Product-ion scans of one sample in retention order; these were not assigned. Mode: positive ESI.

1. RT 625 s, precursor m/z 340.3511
mz = np.array([163.075,125.033,317.130,323.174])
intensity = np.array([100,95,90,86])

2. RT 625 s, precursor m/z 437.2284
mz = np.array([184.887,252.872,435.368,239.150,286.084,270.026,392.070,404.750,289.186,434.944])
intensity = np.array([100,100,55,54,52,48,45,45,43,43])

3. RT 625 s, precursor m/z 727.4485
mz = np.array([727.456,430.911,658.302,226.949,679.286,320.863,657.367,657.306,311.260,197.975])
intensity = np.array([100,16,15,15,14,14,11,11,10,10])

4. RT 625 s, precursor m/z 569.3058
mz = np.array([226.948,566.312,362.924,158.964,567.302,430.898,538.315,533.366,294.965,527.988])
intensity = np.array([100,92,57,55,55,45,31,29,25,25])

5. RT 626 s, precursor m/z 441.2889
mz = np.array([441.295,158.964,439.237,438.497,315.156,439.271,226.128,226.948,277.232,389.379])
intensity = np.array([100,14,12,12,12,11,11,9,8,8])

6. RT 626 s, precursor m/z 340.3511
mz = np.array([201.033,135.001,183.009,199.853])
intensity = np.array([100,89,86,80])

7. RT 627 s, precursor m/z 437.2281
mz = np.array([184.887,320.859,391.164,321.883,262.169,288.949,270.313,245.058,129.984,353.119])
intensity = np.array([100,77,65,57,45,44,41,40,39,39])

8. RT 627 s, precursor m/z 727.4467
mz = np.array([727.457,446.821,725.430,320.859,686.468,226.947,243.941,265.967,586.282,376.206])
intensity = np.array([100,16,13,12,9,9,9,9,8,8])

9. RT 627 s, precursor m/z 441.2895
mz = np.array([439.274,438.502,438.238,306.896,439.507,158.962,351.203,107.966,233.106,217.106])
intensity = np.array([100,93,78,77,77,71,60,57,47,45])

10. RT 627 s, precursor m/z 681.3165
mz = np.array([593.273,681.326,594.277,465.230,549.278,503.247,466.233,226.954,677.490,678.516])
intensity = np.array([100,87,38,19,19,16,13,12,12,12])

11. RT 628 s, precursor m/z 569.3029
mz = np.array([569.311,226.952,362.924,294.941,430.909,566.301,158.963,331.241,336.927,431.906])
intensity = np.array([100,35,21,19,13,12,12,9,9,8])

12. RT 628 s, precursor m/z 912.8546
mz = np.array([494.564,495.567,496.570,441.306,226.955,430.912,498.910,497.577,301.827,200.953])
intensity = np.array([100,31,12,11,10,6,5,5,4,4])

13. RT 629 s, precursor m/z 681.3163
mz = np.array([593.272,678.492,594.279,549.282,503.242,465.225,480.255,677.513,550.299,226.949])
intensity = np.array([100,54,46,41,39,34,34,30,29,27])

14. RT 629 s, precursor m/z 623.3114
mz = np.array([577.284,578.280,549.281,550.279,476.217,422.254,579.333,621.409,407.222,621.460])
intensity = np.array([100,92,89,64,59,52,44,35,33,29])

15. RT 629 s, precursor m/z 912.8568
mz = np.array([494.564,495.569,496.570,226.953,441.300,149.065,380.926,496.374,362.930,484.125])
intensity = np.array([100,41,13,11,5,5,5,4,4,4])

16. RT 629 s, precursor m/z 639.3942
mz = np.array([639.403,636.326,283.262,226.952,636.451,637.339,158.962,572.366,555.296,363.935])
intensity = np.array([100,17,15,13,10,9,8,8,7,7])

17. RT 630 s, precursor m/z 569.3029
mz = np.array([226.952,362.927,158.965,294.938,295.940,430.915,566.624,363.927,441.306,527.873])
intensity = np.array([100,79,66,53,51,44,38,31,28,28])

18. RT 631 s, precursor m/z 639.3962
mz = np.array([569.319,226.951,637.336,228.959,175.037,594.488,350.197,562.282,303.250,553.290])
intensity = np.array([100,98,81,62,56,55,54,54,52,52])

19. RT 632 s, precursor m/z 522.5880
mz = np.array([441.291,320.864,520.572,271.318,456.873,503.314,459.980,442.302,259.244,227.192])
intensity = np.array([100,63,54,52,51,46,35,34,33,30])

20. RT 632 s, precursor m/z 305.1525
mz = np.array([303.108,200.847,129.984,235.019,303.149,295.745])
intensity = np.array([100,38,35,33,30,28])

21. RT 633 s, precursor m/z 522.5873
mz = np.array([442.300,441.297,520.582,270.316,388.850,252.873,520.823,320.868,519.309,485.830])
intensity = np.array([100,97,70,61,41,41,40,38,36,31])

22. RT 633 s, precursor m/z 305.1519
mz = np.array([303.142,303.194,186.124,90.976,287.176,269.120,250.160,113.058,156.885,183.069])
intensity = np.array([100,75,73,62,58,57,55,52,50,49])

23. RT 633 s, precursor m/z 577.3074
mz = np.array([577.316,575.399,550.331,447.218,441.302,575.370,534.884,186.883,414.786,563.379])
intensity = np.array([100,17,13,12,12,11,11,10,10,10])

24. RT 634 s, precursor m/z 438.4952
mz = np.array([216.093,122.102,357.155,315.155,435.306,96.925,227.144,234.970,237.107,321.173])
intensity = np.array([100,92,83,78,78,76,75,73,73,68])

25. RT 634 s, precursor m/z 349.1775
mz = np.array([147.120,227.204,346.190,347.259,347.235,347.154,175.008,218.172,281.901])
intensity = np.array([100,88,86,81,74,68,65,65,63])

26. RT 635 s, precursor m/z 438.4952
mz = np.array([235.190,350.264,373.143,391.196,226.955,243.289,185.886,297.195,284.816,288.932])
intensity = np.array([100,85,81,81,71,71,69,66,64,64])

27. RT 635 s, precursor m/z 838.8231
mz = np.array([226.951,430.916,566.896,158.963,441.300,362.939,702.862,634.873,388.845,294.940])
intensity = np.array([100,18,17,15,14,13,12,9,9,9])

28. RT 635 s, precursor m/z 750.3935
mz = np.array([709.380,711.382,710.384,712.388,226.951,747.847,746.841,197.981,713.393,378.917])
intensity = np.array([100,64,60,24,21,16,15,12,11,11])

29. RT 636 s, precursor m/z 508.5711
mz = np.array([441.295,226.957,256.301,506.261,437.233,282.911,333.760,433.750,374.883,463.255])
intensity = np.array([100,27,19,19,18,17,15,15,15,15])

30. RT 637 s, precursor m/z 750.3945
mz = np.array([709.378,711.378,710.379,712.382,747.840,746.842,158.964,430.911,226.954,713.375])
intensity = np.array([100,53,38,26,11,11,10,9,8,7])

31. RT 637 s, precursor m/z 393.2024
mz = np.array([226.948,325.087,391.187,377.353,120.985,195.129,378.312,327.189,186.888,286.080])
intensity = np.array([100,49,49,48,47,47,46,45,44,41])

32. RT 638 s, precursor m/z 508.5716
mz = np.array([441.295,506.330,442.296,306.894,250.006,307.894,158.963,425.141,490.525,505.508])
intensity = np.array([100,30,29,27,25,23,22,22,21,21])

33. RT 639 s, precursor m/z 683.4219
mz = np.array([681.304,619.465,226.956,150.131,560.238,158.970,209.033,128.965,203.159,613.340])
intensity = np.array([100,82,71,65,57,54,54,53,53,53])

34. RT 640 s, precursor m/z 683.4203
mz = np.array([560.263,680.350,560.277,681.466,679.335,419.229,441.301,226.949,681.371,215.099])
intensity = np.array([100,86,75,62,59,58,54,50,50,45])

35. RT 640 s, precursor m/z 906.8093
mz = np.array([494.567,226.951,634.879,903.565,770.866,430.911,158.965,702.855,904.570,362.926])
intensity = np.array([100,75,24,21,18,17,13,13,11,11])

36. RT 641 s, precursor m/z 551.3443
mz = np.array([481.269,549.338,507.325,548.609,506.322,199.086,549.562,439.348,463.158,544.386])
intensity = np.array([100,92,89,62,59,50,50,49,48,46])

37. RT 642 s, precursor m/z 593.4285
mz = np.array([491.331,173.077,575.419,591.414,394.268,313.274,477.355,507.364,207.098,223.131])
intensity = np.array([100,82,50,43,42,39,38,38,37,35])

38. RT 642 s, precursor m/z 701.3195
mz = np.array([701.329,430.915,656.296,657.302,599.261,226.952,541.219,158.963,498.902,556.238])
intensity = np.array([100,28,26,25,21,21,14,14,11,10])

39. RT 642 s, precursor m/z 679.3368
mz = np.array([559.271,677.476,247.207,560.270,675.445,676.780,580.305,549.274,577.288,430.907])
intensity = np.array([100,62,47,46,40,34,32,31,30,30])

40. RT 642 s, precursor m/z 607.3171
mz = np.array([561.284,562.288,461.236,460.227,605.425,129.989,605.374,449.229,401.932,579.347])
intensity = np.array([100,64,34,27,27,26,23,20,20,18])

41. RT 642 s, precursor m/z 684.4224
mz = np.array([226.950,593.280,619.444,613.326,319.905,161.051,243.947,251.260,271.081,430.913])
intensity = np.array([100,87,85,84,75,72,72,71,66,63])

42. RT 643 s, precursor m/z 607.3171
mz = np.array([607.326,561.284,562.285,460.224,226.953,462.242,563.294,461.235,533.256,450.239])
intensity = np.array([100,76,24,20,14,12,12,11,11,10])

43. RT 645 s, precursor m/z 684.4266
mz = np.array([681.343,560.265,680.353,561.275,226.955,619.446,265.960,681.542,613.334,186.095])
intensity = np.array([100,92,86,85,73,69,68,61,54,52])

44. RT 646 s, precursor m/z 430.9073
mz = np.array([226.952,429.316,158.964,294.942,311.304,362.937,429.168,428.423,428.286,61.009])
intensity = np.array([100,24,20,8,8,7,7,6,6,5])

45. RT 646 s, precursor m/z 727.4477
mz = np.array([727.457,593.444,519.363,594.440,226.952,710.986,524.828,546.388,725.427,670.374])
intensity = np.array([100,40,18,16,15,13,13,13,11,11])

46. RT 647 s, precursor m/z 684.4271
mz = np.array([684.437,613.331,517.353,226.950,620.464,158.963,681.356,680.354,593.300,682.591])
intensity = np.array([100,26,23,20,18,17,14,14,13,13])

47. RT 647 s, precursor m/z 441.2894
mz = np.array([438.502,439.506,439.237,226.952,438.754,436.701,372.847,184.069,438.237,371.167])
intensity = np.array([100,92,4,3,3,3,3,2,2,2])

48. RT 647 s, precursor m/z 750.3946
mz = np.array([709.379,710.383,711.381,712.383,713.389,693.346,750.405,226.951,694.356,748.495])
intensity = np.array([100,46,45,23,6,5,4,4,3,2])

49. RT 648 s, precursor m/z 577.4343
mz = np.array([577.443,575.408,575.376,200.123,536.924,289.077,573.328,122.099,441.300,316.156])
intensity = np.array([100,21,18,8,8,8,8,8,8,7])

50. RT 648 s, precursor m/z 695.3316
mz = np.array([695.341,593.275,503.244,549.285,594.279,595.282,649.294,693.241,504.243,575.267])
intensity = np.array([100,59,31,25,25,14,11,10,9,9])

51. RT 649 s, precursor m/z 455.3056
mz = np.array([455.312,184.889,453.790,438.451,158.956,453.365,413.265,453.208,371.166,320.866])
intensity = np.array([100,10,6,5,5,5,5,5,5,5])

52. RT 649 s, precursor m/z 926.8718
mz = np.array([494.565,495.570,226.953,496.576,441.298,430.910,158.961,583.888,346.801,859.526])
intensity = np.array([100,33,12,10,7,6,6,5,5,5])

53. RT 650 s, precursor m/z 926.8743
mz = np.array([494.568,495.571,226.953,496.575,401.992,430.917,320.854,158.963,218.917,265.963])
intensity = np.array([100,31,15,5,4,4,4,3,3,3])

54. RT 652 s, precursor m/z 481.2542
mz = np.array([441.299,442.299,443.304,157.122,142.161,233.122,435.251,479.323,204.067,342.271])
intensity = np.array([100,38,20,13,13,13,12,12,12,12])

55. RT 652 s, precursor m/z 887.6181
mz = np.array([455.313,456.316,226.955,885.613,494.553,455.270,280.980,456.856,454.125,317.169])
intensity = np.array([100,38,25,14,13,12,11,11,10,9])

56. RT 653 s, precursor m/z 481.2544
mz = np.array([481.261,441.301,127.144,479.332,314.174,479.372,443.313,479.251,396.912,151.023])
intensity = np.array([100,44,10,8,7,7,7,7,7,6])

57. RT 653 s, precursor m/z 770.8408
mz = np.array([226.951,362.926,498.905,158.969,430.918,566.886,768.001,155.098,220.125,574.191])
intensity = np.array([100,73,47,33,32,30,19,18,17,17])

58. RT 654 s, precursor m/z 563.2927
mz = np.array([362.925,430.914,435.244,226.954,561.399,294.938,535.283,158.966,561.297,242.916])
intensity = np.array([100,97,90,78,72,66,66,61,44,36])

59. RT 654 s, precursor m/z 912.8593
mz = np.array([494.565,495.569,362.926,226.955,496.568,858.298,390.798,136.006,644.927,226.982])
intensity = np.array([100,33,12,10,9,5,5,5,4,4])

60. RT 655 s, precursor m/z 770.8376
mz = np.array([226.950,362.928,498.898,158.965,430.915,566.895,265.958,268.970,494.564,216.930])
intensity = np.array([100,81,81,70,60,59,38,37,33,30])

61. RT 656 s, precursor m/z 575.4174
mz = np.array([291.197,441.292,158.974,434.708,252.951,313.276,494.360,573.327,298.118,540.367])
intensity = np.array([100,91,89,85,80,78,78,78,75,75])

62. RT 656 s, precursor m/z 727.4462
mz = np.array([226.953,685.431,456.847,158.963,725.462,252.873,205.084,685.487,388.979,544.957])
intensity = np.array([100,73,68,64,52,51,45,41,38,38])

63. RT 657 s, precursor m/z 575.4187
mz = np.array([575.426,263.163,441.298,573.840,306.899,573.507,313.271,573.420,442.320,264.175])
intensity = np.array([100,21,15,13,11,11,10,9,9,9])

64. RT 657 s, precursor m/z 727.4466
mz = np.array([725.423,226.952,685.439,686.439,725.266,320.864,724.475,252.875,456.829,250.889])
intensity = np.array([100,93,84,81,63,60,58,57,49,48])

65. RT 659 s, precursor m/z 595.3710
mz = np.array([595.378,526.289,226.952,456.839,362.927,593.415,592.401,525.285,252.877,593.269])
intensity = np.array([100,16,16,13,13,12,11,11,9,7])

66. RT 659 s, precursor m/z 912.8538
mz = np.array([494.564,495.568,226.951,496.563,909.654,498.899,265.964,269.956,362.916,311.079])
intensity = np.array([100,56,18,10,9,8,7,7,6,6])

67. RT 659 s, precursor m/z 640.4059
mz = np.array([640.411,129.990,226.953,113.098,165.019,199.099,265.966,283.267,94.065,326.070])
intensity = np.array([100,33,22,18,18,17,17,17,17,16])

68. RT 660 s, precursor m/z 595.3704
mz = np.array([525.287,362.930,226.951,184.889,430.914,558.556,456.327,456.842,509.281,593.477])
intensity = np.array([100,93,73,62,59,59,57,45,42,40])

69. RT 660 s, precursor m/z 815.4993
mz = np.array([226.950,813.486,265.968,494.572,294.943,441.297,566.866,264.902,158.966,430.910])
intensity = np.array([100,50,47,41,40,33,32,31,30,30])

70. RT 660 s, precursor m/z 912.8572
mz = np.array([494.564,495.570,226.951,265.959,242.929,593.272,757.820,909.647,243.941,551.228])
intensity = np.array([100,56,21,11,10,10,9,9,8,8])

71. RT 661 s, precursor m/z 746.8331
mz = np.array([709.380,710.383,711.378,693.345,654.318])
intensity = np.array([100,32,14,5,2])

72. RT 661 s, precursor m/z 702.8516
mz = np.array([226.953,430.913,158.963,362.925,498.899,566.889,431.914,432.914,271.076,702.860])
intensity = np.array([100,82,38,35,28,25,18,14,14,12])

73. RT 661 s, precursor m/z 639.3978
mz = np.array([569.310,122.095,226.958,283.262,636.334,228.953,266.963,629.953,502.880,348.166])
intensity = np.array([100,62,61,53,47,39,37,36,35,33])

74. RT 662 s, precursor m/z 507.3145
mz = np.array([437.234,505.322,439.156,504.345,504.294,504.506,441.296,326.341,171.070,293.289])
intensity = np.array([100,91,82,71,65,65,60,55,51,49])

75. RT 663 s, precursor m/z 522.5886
mz = np.array([522.596,320.860,270.314,455.310,456.327,520.583,252.881,388.852,441.292,520.400])
intensity = np.array([100,4,3,2,1,1,1,1,1,1])

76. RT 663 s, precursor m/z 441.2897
mz = np.array([439.504,441.296,438.500,438.237,372.153,438.796,262.907,186.225,363.828,439.180])
intensity = np.array([100,88,80,12,9,8,6,6,5,5])

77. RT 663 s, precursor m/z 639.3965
mz = np.array([639.404,569.313,362.921,158.970,226.953,218.075,636.330,274.910,185.083,283.259])
intensity = np.array([100,14,14,12,11,9,9,8,8,8])

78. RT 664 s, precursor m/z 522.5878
mz = np.array([455.310,388.849,184.887,441.288,520.577,270.314,442.294,485.286,519.840,392.310])
intensity = np.array([100,84,66,64,60,50,47,37,36,35])

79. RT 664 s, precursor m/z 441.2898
mz = np.array([438.502,439.507,438.238,315.152,353.249,371.171,273.971,226.953,285.290,353.127])
intensity = np.array([100,91,25,12,8,8,7,7,7,7])

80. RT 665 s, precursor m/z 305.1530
mz = np.array([305.157,303.104,157.959,129.986,120.143,256.314,303.135,303.181,212.225,232.903])
intensity = np.array([100,17,6,5,5,4,4,4,4,4])

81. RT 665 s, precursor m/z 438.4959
mz = np.array([438.502,215.258,371.159,200.182,238.907,287.273,218.922,214.253,371.254,240.268])
intensity = np.array([100,7,6,5,5,5,5,4,4,4])

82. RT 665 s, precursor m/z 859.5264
mz = np.array([859.535,226.951,441.295,252.881,158.964,495.564,439.513,438.504,442.294,611.277])
intensity = np.array([100,41,22,16,16,15,15,15,14,14])

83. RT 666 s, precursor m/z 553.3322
mz = np.array([497.282,498.283,551.355,551.423,515.290,551.625,551.832,441.216,442.225,508.547])
intensity = np.array([100,32,29,6,6,5,5,4,4,4])

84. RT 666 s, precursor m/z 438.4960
mz = np.array([242.277,371.173,254.139,310.846,429.953,305.149,257.741,287.159,371.223,269.130])
intensity = np.array([100,75,72,67,64,59,58,55,55,54])

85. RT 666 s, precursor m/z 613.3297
mz = np.array([355.069,611.190,610.179,281.061,525.298,243.941,207.104,572.748,448.173,592.351])
intensity = np.array([100,78,61,47,47,46,43,43,40,40])

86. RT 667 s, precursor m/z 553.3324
mz = np.array([497.278,551.350,498.280,508.538,441.212,550.625,551.621,551.280,509.549,442.219])
intensity = np.array([100,37,27,15,13,11,9,6,5,4])

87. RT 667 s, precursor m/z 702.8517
mz = np.array([226.952,430.914,362.925,566.893,158.965,498.900,147.115,345.164,437.192,669.475])
intensity = np.array([100,53,25,23,17,17,16,14,11,11])

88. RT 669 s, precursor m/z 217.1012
mz = np.array([217.105,215.125,215.093,215.055,173.125,160.140])
intensity = np.array([100,12,6,5,4,4])

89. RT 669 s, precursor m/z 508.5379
mz = np.array([441.294,469.326,256.262,340.358,199.088,437.226,438.236,261.131,332.176,352.912])
intensity = np.array([100,88,81,68,60,57,57,43,43,42])

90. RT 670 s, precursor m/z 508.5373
mz = np.array([508.543,441.299,256.265,444.320,265.960,469.328,166.090,129.989,243.127,477.281])
intensity = np.array([100,17,10,7,6,6,5,5,5,5])

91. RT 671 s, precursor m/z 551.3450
mz = np.array([551.351,508.547,481.262,509.534,549.344,287.141,136.127,166.129,483.130,241.272])
intensity = np.array([100,35,31,17,14,11,11,10,10,10])

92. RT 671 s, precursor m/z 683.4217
mz = np.array([158.965,613.343,614.353,430.901,429.088,214.149,226.952,681.410,342.025,176.028])
intensity = np.array([100,78,74,72,70,65,65,63,59,57])

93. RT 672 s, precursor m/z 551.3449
mz = np.array([508.545,509.548,481.270,549.376,482.275,549.335,548.574,226.952,311.931,548.890])
intensity = np.array([100,98,66,66,62,60,55,49,48,47])

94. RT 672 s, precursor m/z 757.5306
mz = np.array([757.539,712.383,713.382,226.955,755.444,710.897,457.371,158.968,621.454,430.919])
intensity = np.array([100,54,26,23,22,15,14,13,13,13])

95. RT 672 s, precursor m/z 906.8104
mz = np.array([226.952,903.569,494.569,702.863,362.927,430.911,265.962,634.881,158.964,770.858])
intensity = np.array([100,60,59,38,30,28,24,22,21,18])

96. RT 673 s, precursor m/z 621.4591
mz = np.array([235.131,619.456,407.280,619.382,211.059,477.355,242.852,577.424,295.157,362.938])
intensity = np.array([100,98,96,85,68,64,56,56,55,55])

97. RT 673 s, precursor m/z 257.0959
mz = np.array([257.098,255.185,255.155,154.098,190.088,189.014,255.116])
intensity = np.array([100,9,7,7,7,6,5])

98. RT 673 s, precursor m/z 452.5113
mz = np.array([450.367,401.271,188.101,228.270,367.170,404.479,123.118,205.109,249.915,318.872])
intensity = np.array([100,65,64,62,62,61,60,60,60,60])

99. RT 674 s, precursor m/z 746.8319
mz = np.array([709.380,710.386,711.381,226.952,693.344,744.832,135.003,304.958,437.934,743.724])
intensity = np.array([100,35,10,8,8,4,4,4,3,3])

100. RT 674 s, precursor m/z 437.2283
mz = np.array([437.234,435.291,434.371,320.858,435.201,375.287,372.174,237.282,434.287,274.930])
intensity = np.array([100,11,8,7,7,6,5,5,5,5])

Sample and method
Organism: Cyanobacteria
MS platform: maXis
Preparation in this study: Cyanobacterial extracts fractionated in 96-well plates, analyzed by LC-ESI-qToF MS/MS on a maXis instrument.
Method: LC-ESI-qToF MS/MS, maXis
Dataset: Cyanobacteria
Repository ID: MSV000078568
